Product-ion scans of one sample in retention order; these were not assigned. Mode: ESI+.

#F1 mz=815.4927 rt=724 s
Medium [5–25 %]: 221.149, 537.254, 567.883. Strong [25–60 %]: 226.949, 362.925, 566.887, 158.967, 811.573, 812.676, 265.962, 614.003, 537.953, 760.506, 813.575, 464.907, 269.042, 437.208, 697.472, 456.948, 576.909, 651.865. Very strong [> 60 %]: 150.129.

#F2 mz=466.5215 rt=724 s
Weak [≤ 5 %]: 395.187, 352.796, 197.972, 300.968, 283.177, 315.153, 464.181. Medium [5–25 %]: 464.515, 158.962, 463.493, 464.780, 129.988, 227.954, 430.917, 243.943, 362.929, 133.085. Strong [25–60 %]: 226.952, 464.286. Very strong [> 60 %]: 265.963, 463.780, 463.281.

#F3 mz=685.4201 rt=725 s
Medium [5–25 %]: 226.953, 362.937, 613.331, 498.906, 664.447, 147.064, 573.410, 365.822, 209.036, 683.603, 265.968, 162.032, 416.997, 494.569, 355.087, 506.964, 619.532, 221.966, 313.949, 432.928, 479.940. Very strong [> 60 %]: 683.432.

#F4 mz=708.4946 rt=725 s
Weak [≤ 5 %]: 609.401, 706.835, 229.102, 699.454, 337.278, 364.924, 610.380. Medium [5–25 %]: 496.266, 439.202, 552.328, 665.452, 158.965, 607.385, 553.333, 226.953, 608.393, 481.266, 440.207. Strong [25–60 %]: 551.328, 663.453, 664.459. Very strong [> 60 %]: 495.264.

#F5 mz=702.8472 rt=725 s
Weak [≤ 5 %]: 265.962, 607.393, 700.617, 634.872, 390.242, 364.941, 382.226, 432.914, 431.916. Medium [5–25 %]: 362.927, 566.886, 498.900, 495.267, 551.327, 294.941, 158.964, 663.353, 499.904, 372.229. Strong [25–60 %]: 226.951, 663.451. Very strong [> 60 %]: 430.913.

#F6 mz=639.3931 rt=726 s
Medium [5–25 %]: 401.940, 333.959, 636.399, 136.106, 486.342, 504.933. Strong [25–60 %]: 228.959, 637.529, 265.960, 362.924, 498.900, 637.389, 430.913, 432.917, 364.936, 363.924, 637.464, 499.925, 431.915, 388.231. Very strong [> 60 %]: 569.313, 226.951.

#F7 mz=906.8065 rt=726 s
Medium [5–25 %]: 702.858, 362.927, 494.565, 626.279, 634.873, 245.102, 537.250, 538.250, 228.954, 539.261, 265.961, 241.105, 243.086, 158.963, 227.949, 772.996, 688.592. Strong [25–60 %]: 903.560, 904.575, 770.849, 430.914. Very strong [> 60 %]: 226.950.

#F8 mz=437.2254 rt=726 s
Strong [25–60 %]: 368.197, 129.985, 256.269, 434.341, 226.949, 371.156, 418.233, 435.291. Very strong [> 60 %]: 265.970, 434.292, 435.229, 197.980, 435.196, 208.116, 133.073.

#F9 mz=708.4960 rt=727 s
Weak [≤ 5 %]: 639.417, 226.948, 265.973, 666.453. Medium [5–25 %]: 552.330, 607.389, 665.458, 440.204, 497.270, 608.391, 553.339, 383.139. Strong [25–60 %]: 551.327, 496.267, 664.455, 439.200. Very strong [> 60 %]: 495.265, 663.452.

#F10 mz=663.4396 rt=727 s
Medium [5–25 %]: 549.338, 496.264, 226.953, 550.341, 551.329, 225.075, 383.139, 440.204, 430.909, 602.436, 608.393, 497.274, 489.313, 552.328, 661.370, 362.923, 327.076, 294.930. Strong [25–60 %]: 607.386. Very strong [> 60 %]: 495.265, 661.467, 439.203.

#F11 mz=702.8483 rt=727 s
Medium [5–25 %]: 498.898, 431.916, 686.441, 439.200, 566.891, 664.462, 391.250, 158.019, 634.876, 139.066, 137.043, 157.080, 358.882, 701.234. Strong [25–60 %]: 158.963, 362.926, 551.330, 607.389. Very strong [> 60 %]: 430.913, 495.264, 226.950, 663.453.

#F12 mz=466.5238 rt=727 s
Medium [5–25 %]: 303.132, 419.320, 433.425, 460.857, 464.367. Strong [25–60 %]: 463.782, 362.926, 252.888, 298.170, 388.237, 288.144, 226.949, 270.320, 464.495, 464.770, 350.253, 381.196, 399.194, 209.042. Very strong [> 60 %]: 265.961, 463.299, 464.277.

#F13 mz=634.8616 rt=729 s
Medium [5–25 %]: 498.905, 569.301, 566.888, 631.563, 390.857, 631.451, 160.978, 431.911, 451.211, 401.926, 521.580, 194.130, 159.966, 535.367, 183.098, 280.137, 632.697, 283.258. Strong [25–60 %]: 158.963. Very strong [> 60 %]: 226.951, 362.925, 430.915.

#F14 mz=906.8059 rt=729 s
Medium [5–25 %]: 430.911, 362.926, 770.857, 903.566, 634.871, 904.563, 246.115, 294.943, 566.886, 241.064, 605.901, 265.958, 469.923, 702.862, 243.082, 247.114, 498.894, 245.071, 904.056, 292.953. Strong [25–60 %]: 245.099. Very strong [> 60 %]: 226.952.

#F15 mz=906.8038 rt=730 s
Medium [5–25 %]: 566.896, 634.877, 243.122, 702.858, 283.264, 241.073, 430.914, 685.442, 294.938, 635.869, 565.242, 363.934, 246.103, 265.960, 771.854, 904.571, 226.984, 129.990. Strong [25–60 %]: 245.100, 362.928, 903.569. Very strong [> 60 %]: 226.950.

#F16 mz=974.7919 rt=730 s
Medium [5–25 %]: 494.565, 838.840, 316.106, 566.894, 309.131, 310.137, 313.199, 702.864, 315.222, 495.569, 466.528, 294.943, 265.963, 685.435, 313.160, 315.366, 311.933, 498.900. Strong [25–60 %]: 362.925, 315.104, 430.918. Very strong [> 60 %]: 226.951.

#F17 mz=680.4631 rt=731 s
Weak [≤ 5 %]: 665.456, 629.424, 362.931, 678.497, 665.533, 677.433, 429.099. Medium [5–25 %]: 551.326, 496.269, 552.330, 607.390, 226.953, 440.211, 383.147, 384.147, 608.394, 158.964, 441.205. Strong [25–60 %]: 664.456, 439.203. Very strong [> 60 %]: 663.454, 495.266.

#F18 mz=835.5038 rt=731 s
Weak [≤ 5 %]: 129.985, 295.118, 316.182, 352.911, 617.480, 174.115, 176.033. Medium [5–25 %]: 702.867, 158.963, 430.909, 566.889, 171.063, 498.902, 771.487, 634.885, 174.082, 685.434, 362.924, 770.863, 320.888. Strong [25–60 %]: 226.951. Very strong [> 60 %]: 173.078.

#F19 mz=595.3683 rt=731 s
Strong [25–60 %]: 592.371, 525.294, 248.911, 550.591, 155.067, 456.843, 184.893, 577.331, 189.081, 464.509, 292.917, 283.934, 152.056. Very strong [> 60 %]: 226.954, 158.965, 362.926, 593.365, 282.316, 555.456, 509.272, 320.867, 526.292.

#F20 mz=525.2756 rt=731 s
Medium [5–25 %]: 455.316, 201.084, 131.077, 256.282, 319.144, 482.511, 279.076, 523.289, 189.084, 322.862, 158.961, 203.898, 226.950, 455.283, 456.987, 144.076, 282.330, 518.817. Strong [25–60 %]: 522.599, 481.512, 523.602. Very strong [> 60 %]: 480.510.

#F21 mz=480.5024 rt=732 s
Medium [5–25 %]: 284.302, 257.267, 478.525, 442.301, 478.294, 76.902, 367.179, 230.243, 477.227, 177.112, 172.043, 268.306, 294.161, 239.150, 218.121, 252.231, 135.115, 229.242, 258.290. Strong [25–60 %]: 441.296, 411.236. Very strong [> 60 %]: 256.262.

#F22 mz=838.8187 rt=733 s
Medium [5–25 %]: 634.880, 430.917, 158.965, 702.863, 294.940, 362.926, 771.488, 174.124, 176.147, 175.125, 227.953, 772.497, 782.549, 770.849, 288.070, 175.160, 265.961, 243.940, 498.906. Strong [25–60 %]: 173.079, 566.884. Very strong [> 60 %]: 226.952.

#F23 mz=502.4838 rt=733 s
Medium [5–25 %]: 226.113, 304.972, 265.965, 363.934, 433.211, 294.930, 311.185, 397.305, 226.182, 232.981, 354.251, 438.242, 390.854, 388.854, 407.198, 431.904. Strong [25–60 %]: 500.521, 158.965, 368.996. Very strong [> 60 %]: 226.952, 227.953, 437.238.

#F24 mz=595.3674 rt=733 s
Medium [5–25 %]: 526.292, 430.910, 592.645, 294.939, 550.591, 547.272, 593.368, 158.964, 456.836, 593.663, 431.914, 593.503, 527.302, 325.062, 593.454, 577.608, 173.077, 528.873, 254.284. Strong [25–60 %]: 525.289, 362.926. Very strong [> 60 %]: 226.953.

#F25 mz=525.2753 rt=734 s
Medium [5–25 %]: 256.266, 523.292, 482.521, 455.292, 221.135, 171.065, 388.852, 521.597, 336.271, 318.909, 324.319, 492.557, 327.203, 395.178, 141.050, 223.137, 265.971, 333.126. Strong [25–60 %]: 481.515, 522.597, 523.598. Very strong [> 60 %]: 480.513.

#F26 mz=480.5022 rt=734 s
Medium [5–25 %]: 441.292, 478.289, 226.950, 229.236, 244.295, 478.813, 214.203, 130.124, 478.531, 327.336, 442.293, 376.696, 297.304, 299.313, 284.292, 159.160, 182.187, 280.261. Strong [25–60 %]: 228.230, 257.268, 477.224. Very strong [> 60 %]: 256.263.

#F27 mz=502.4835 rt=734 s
Medium [5–25 %]: 159.966, 232.975, 420.234, 158.969, 391.180, 459.292, 500.310, 313.281, 458.942, 364.930. Strong [25–60 %]: 438.237, 227.955, 353.236, 276.156, 499.289, 362.937, 398.285, 325.072, 381.290. Very strong [> 60 %]: 437.233, 500.515, 226.953.

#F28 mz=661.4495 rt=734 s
Medium [5–25 %]: 226.950, 377.192, 602.442, 659.374, 547.374, 658.358, 362.921, 494.564, 439.206, 608.396, 197.077, 293.181, 489.317, 265.092, 461.033. Strong [25–60 %]: 659.500, 546.378, 207.063, 549.347, 495.264. Very strong [> 60 %]: 225.076, 658.500.

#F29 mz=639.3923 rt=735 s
Strong [25–60 %]: 227.954, 243.935, 388.223, 135.001, 362.921, 268.234, 320.674, 340.003, 125.107, 404.926, 315.249, 390.244, 466.265, 158.967, 283.265, 337.963, 136.120, 421.218. Very strong [> 60 %]: 569.325, 225.073, 226.948, 637.395.

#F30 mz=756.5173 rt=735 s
Medium [5–25 %]: 646.416, 284.134, 230.154, 303.144. Strong [25–60 %]: 226.952, 696.517, 265.108, 256.132, 645.423, 697.512, 292.163, 158.965, 265.959, 274.139, 430.922, 172.113, 472.265, 302.137, 275.148, 698.527. Very strong [> 60 %]: 584.392, 320.147.

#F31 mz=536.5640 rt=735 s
Medium [5–25 %]: 415.039, 158.965, 533.545, 519.138, 300.060, 341.043, 344.983, 116.102, 261.102, 282.280, 289.797. Strong [25–60 %]: 504.098, 505.103, 129.988, 149.043, 534.564, 265.964, 503.100, 493.566. Very strong [> 60 %]: 299.061, 281.051, 284.294.

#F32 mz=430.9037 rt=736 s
Weak [≤ 5 %]: 158.019, 415.253, 90.976, 129.002, 182.899, 228.957, 364.031, 429.165, 327.134. Medium [5–25 %]: 429.320, 429.257, 429.208, 428.229, 227.952, 362.922, 177.111, 297.185, 389.006, 227.008, 277.204. Strong [25–60 %]: 158.962. Very strong [> 60 %]: 226.951.

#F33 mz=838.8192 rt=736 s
Medium [5–25 %]: 634.871, 158.966, 294.937, 498.899, 265.960, 772.493, 568.890, 770.850, 173.079, 771.491, 227.956, 469.922, 228.965, 772.654, 339.141, 266.957, 428.975. Strong [25–60 %]: 702.857, 566.888, 362.926, 430.912. Very strong [> 60 %]: 226.951.

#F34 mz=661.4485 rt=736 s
Strong [25–60 %]: 601.449, 207.060, 495.261, 179.068, 439.200, 135.124, 114.979, 199.107, 496.272, 576.412, 528.012, 181.084, 220.963, 548.392, 630.876, 243.937. Very strong [> 60 %]: 225.077, 658.372, 659.360, 362.922, 226.954, 489.318.

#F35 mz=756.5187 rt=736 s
Medium [5–25 %]: 231.104, 274.143, 463.248, 265.960, 421.879, 302.141, 362.931, 711.430. Strong [25–60 %]: 584.385, 697.535, 696.515, 158.965, 229.139, 501.306, 585.391, 644.408, 321.152, 645.423, 200.153. Very strong [> 60 %]: 226.952, 150.129, 320.150.

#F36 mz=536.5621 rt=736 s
Strong [25–60 %]: 282.048, 299.060, 471.795, 387.168, 149.045, 266.281, 282.346, 324.336, 301.066, 534.578, 519.137, 116.111, 184.896, 283.052, 414.169, 503.116, 121.099. Very strong [> 60 %]: 300.055, 284.293, 285.298, 129.990, 265.961.

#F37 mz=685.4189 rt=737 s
Medium [5–25 %]: 430.910, 226.951, 271.112, 129.992, 614.340, 683.845, 341.186, 469.920, 423.872, 606.614, 370.400, 352.903, 246.112, 276.145, 498.932, 552.324, 566.888, 602.099, 682.421, 325.065, 682.497. Very strong [> 60 %]: 683.433.

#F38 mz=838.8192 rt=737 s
Medium [5–25 %]: 362.925, 430.912, 634.879, 770.837, 158.965, 227.958, 771.491, 265.959, 498.901, 836.052, 567.898, 304.978, 569.967, 591.574, 402.226, 294.937, 669.548, 359.865, 707.398. Strong [25–60 %]: 566.885, 702.861. Very strong [> 60 %]: 226.951.

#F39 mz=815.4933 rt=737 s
Medium [5–25 %]: 379.920, 385.242, 445.267, 551.295, 583.029, 185.134, 522.385, 181.114, 401.938. Strong [25–60 %]: 362.927, 704.522, 270.991, 148.982, 683.428, 132.995, 157.080, 343.077, 265.970, 495.577, 583.894. Very strong [> 60 %]: 226.952, 150.126.

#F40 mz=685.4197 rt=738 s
Medium [5–25 %]: 243.938, 159.129, 682.501, 305.991, 376.244, 136.109, 254.070, 557.316, 197.978, 601.270, 215.122, 373.428, 480.999, 401.947, 411.905, 683.607, 158.963, 226.949, 618.731, 172.976, 271.084. Very strong [> 60 %]: 683.435.

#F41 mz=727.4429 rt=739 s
Medium [5–25 %]: 226.949, 687.436, 725.476, 524.927, 363.934, 244.053, 252.871, 446.860, 419.223, 173.080, 311.287, 277.288, 472.802, 532.926, 362.930, 593.832, 725.660, 200.943, 327.131, 53.979. Strong [25–60 %]: 686.437. Very strong [> 60 %]: 685.433.

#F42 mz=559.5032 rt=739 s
Very strong [> 60 %]: 557.423, 330.864, 557.323, 411.268, 342.374, 313.326, 226.952, 557.382, 557.476, 518.427, 265.964, 157.078, 420.890, 493.281, 556.324, 253.065, 222.006, 421.136, 556.521, 207.142, 458.277, 542.978.

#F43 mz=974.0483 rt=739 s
Weak [≤ 5 %]: 389.843, 499.403, 903.549, 970.333. Medium [5–25 %]: 226.951, 362.924, 838.840, 702.866, 770.850, 430.917, 566.887, 467.533, 294.939, 971.592, 363.945, 469.321, 401.943, 292.971, 496.571. Strong [25–60 %]: 495.568, 466.532. Very strong [> 60 %]: 494.565.

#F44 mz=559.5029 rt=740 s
Strong [25–60 %]: 216.918, 216.979, 284.918, 502.482, 354.895, 286.990, 333.235, 352.911, 480.512, 362.936, 391.182, 517.250, 529.798, 555.157, 556.875, 257.118, 354.052, 359.359. Very strong [> 60 %]: 557.339, 158.965, 556.391, 557.087.

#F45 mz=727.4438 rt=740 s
Medium [5–25 %]: 158.966, 688.442, 725.411, 252.879, 317.905, 401.939, 370.872, 685.548, 430.918, 302.125, 265.959, 309.159, 270.971, 351.175, 353.173, 561.547, 703.493, 164.044, 309.184. Strong [25–60 %]: 226.950. Very strong [> 60 %]: 685.436, 686.440.

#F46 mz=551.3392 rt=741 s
Medium [5–25 %]: 482.267, 254.284, 226.952, 481.309, 284.300, 395.692, 519.339, 199.096, 351.179, 171.063, 549.392, 142.055, 485.218, 503.254, 549.352, 255.293, 490.876, 200.098, 298.309. Strong [25–60 %]: 509.550, 481.259. Very strong [> 60 %]: 508.545.

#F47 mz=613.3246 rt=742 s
Strong [25–60 %]: 136.111, 283.264, 313.168, 358.077, 475.328, 146.104, 226.952, 184.910, 255.245, 522.586, 610.562. Very strong [> 60 %]: 610.675, 611.644, 609.388, 611.428, 282.313, 108.074, 611.333, 610.358, 411.175, 362.921, 480.103.

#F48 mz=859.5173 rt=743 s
Strong [25–60 %]: 441.303, 466.546, 483.069, 519.353, 313.225, 556.871, 135.006, 501.376, 227.957, 122.098, 155.072, 158.969, 292.332, 438.509, 447.898, 243.941, 494.553, 541.927, 810.863, 757.668. Very strong [> 60 %]: 226.948, 430.911.

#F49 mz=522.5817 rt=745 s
Medium [5–25 %]: 184.887, 430.924, 254.280, 268.309, 519.336, 229.236, 317.923, 454.991, 253.893, 182.900, 520.646, 481.518, 270.275, 287.773, 479.411, 452.994, 369.000, 224.146, 270.318, 389.852. Very strong [> 60 %]: 480.513, 520.583.

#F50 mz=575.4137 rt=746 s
Medium [5–25 %]: 572.305, 573.524, 441.287, 572.421, 450.493, 319.229, 558.867, 352.907, 300.995, 573.570, 226.951, 573.852, 158.960, 505.720, 372.982, 489.311, 398.916. Strong [25–60 %]: 463.309, 531.525, 351.175, 419.227. Very strong [> 60 %]: 573.444.

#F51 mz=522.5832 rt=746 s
Medium [5–25 %]: 506.544, 184.888, 394.205, 185.888, 271.283, 257.267, 222.195, 279.988, 456.849, 320.863, 485.481, 270.275, 455.274, 519.327, 177.963, 283.317, 218.918. Strong [25–60 %]: 481.517, 519.819, 270.317. Very strong [> 60 %]: 520.579, 480.514.

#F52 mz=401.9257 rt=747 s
Weak [≤ 5 %]: 387.211, 283.268, 385.209, 231.107, 221.975, 400.410, 220.094. Medium [5–25 %]: 399.212, 197.974, 400.271, 400.215, 400.310, 266.966, 400.371, 231.084, 337.139, 158.963. Strong [25–60 %]: 129.987, 399.308, 399.269, 226.952. Very strong [> 60 %]: 265.961.

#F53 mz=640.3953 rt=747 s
Medium [5–25 %]: 255.286, 555.316, 108.079, 316.150, 365.979, 413.280, 247.065, 132.986, 298.315, 122.102, 618.889, 282.310, 570.317, 311.290, 624.456, 562.547, 638.885, 573.445. Strong [25–60 %]: 638.427, 576.430, 569.317. Very strong [> 60 %]: 575.432.

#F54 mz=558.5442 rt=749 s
Medium [5–25 %]: 470.209, 555.594, 515.423, 352.900, 139.108, 353.127, 391.294, 553.609, 447.083, 511.432, 509.751, 525.825, 150.126. Strong [25–60 %]: 362.925, 508.544, 509.553, 557.038, 265.964, 216.946, 555.307. Very strong [> 60 %]: 226.951, 430.915.

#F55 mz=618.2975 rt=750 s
Medium [5–25 %]: 335.066, 316.059, 562.258, 524.225, 336.068, 226.950, 287.110, 615.324, 481.261, 525.229, 576.551. Strong [25–60 %]: 523.222, 317.056, 522.226, 334.069, 578.290, 580.282. Very strong [> 60 %]: 315.057, 521.223, 577.286, 333.069, 579.284.

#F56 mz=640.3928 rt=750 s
Strong [25–60 %]: 601.021, 191.147, 466.522, 283.257, 463.309, 94.048, 185.078, 200.951, 122.093, 226.948, 523.300, 592.291, 638.387, 362.926, 544.997, 386.206, 401.930, 575.376, 637.440. Very strong [> 60 %]: 569.321, 575.430, 592.233.

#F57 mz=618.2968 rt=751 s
Medium [5–25 %]: 317.055, 334.069, 226.950, 318.057, 316.059, 580.283, 573.357, 523.222, 564.246, 299.022, 289.106, 524.231, 565.252, 301.027. Strong [25–60 %]: 579.282, 335.064, 578.287, 522.230. Very strong [> 60 %]: 577.284, 521.224, 333.065, 315.055.

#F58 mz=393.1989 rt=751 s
Strong [25–60 %]: 391.286, 375.187, 390.200, 299.919, 351.059, 358.231, 132.986, 227.948, 391.188. Very strong [> 60 %]: 158.964, 226.950.

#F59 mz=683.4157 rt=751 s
Strong [25–60 %]: 171.065, 665.511, 114.100, 664.936, 150.124, 420.230, 636.326, 680.596, 389.230, 430.923, 195.060, 294.936, 414.004, 135.103, 259.109, 298.924, 371.166, 681.749, 342.208. Very strong [> 60 %]: 226.948, 613.334, 597.324.

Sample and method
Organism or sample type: Cyanobacteria
Mass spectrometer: maXis
Preparation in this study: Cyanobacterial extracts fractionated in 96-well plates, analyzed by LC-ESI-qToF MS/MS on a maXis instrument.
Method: LC-ESI-qToF MS/MS, maXis
Project: Cyanobacteria
Repository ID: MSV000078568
